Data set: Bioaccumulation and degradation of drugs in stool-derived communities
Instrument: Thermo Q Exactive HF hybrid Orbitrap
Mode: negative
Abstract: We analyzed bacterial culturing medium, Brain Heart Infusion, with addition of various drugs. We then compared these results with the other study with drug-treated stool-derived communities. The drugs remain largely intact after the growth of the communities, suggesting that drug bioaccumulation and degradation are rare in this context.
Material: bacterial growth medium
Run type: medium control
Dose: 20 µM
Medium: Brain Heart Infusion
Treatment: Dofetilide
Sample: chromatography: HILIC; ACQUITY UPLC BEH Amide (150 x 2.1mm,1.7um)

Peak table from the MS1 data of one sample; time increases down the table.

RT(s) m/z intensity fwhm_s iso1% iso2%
138 196.072 3.0e5 5 - -
138 342.178 2.2e5 2 - -
138 538.928 1.9e5 2 - -
138 144.045 1.7e5 6 - -
138 384.155 1.4e5 6 - -
138 414.165 1.3e5 3 - -
139 397.246 6.6e5 4 24 -
139 337.152 4.3e5 3 - -
139 583.879 4.2e5 2 - -
139 333.122 2.8e5 2 - -
139 211.062 2.5e5 2 - -
139 667.841 2.3e5 2 - -
139 288.851 2.2e5 5 - -
139 257.068 1.9e5 2 - -
139 585.877 1.8e5 2 - -
139 245.093 1.4e5 3 - -
139 363.179 1.1e6 3 15 -
139 291.099 1.1e6 2 16 -
139 409.184 5.6e5 3 25 -
139 431.230 4.7e5 3 30 -
139 214.919 4.2e5 3 - -
139 300.135 1.8e5 3 - -
139 261.124 1.5e6 3 15 -
139 464.805 1.5e6 3 7 35
139 299.138 1.1e6 2 - -
139 548.767 8.9e5 3 - -
139 381.972 7.9e5 2 - -
139 247.112 7.5e5 3 - -
139 298.010 6.3e5 2 - -
139 425.204 6.1e5 3 22 -
139 632.728 4.9e5 3 - -
139 550.765 4.8e5 3 - -
139 465.933 4.6e5 2 - -
139 549.894 3.7e5 2 - -
139 633.856 3.1e5 2 - -
139 370.815 3.1e5 4 - -
139 716.691 3.0e5 2 - -
139 375.060 2.5e5 2 - -
139 345.086 2.3e5 2 - -
139 383.970 2.2e5 2 - -
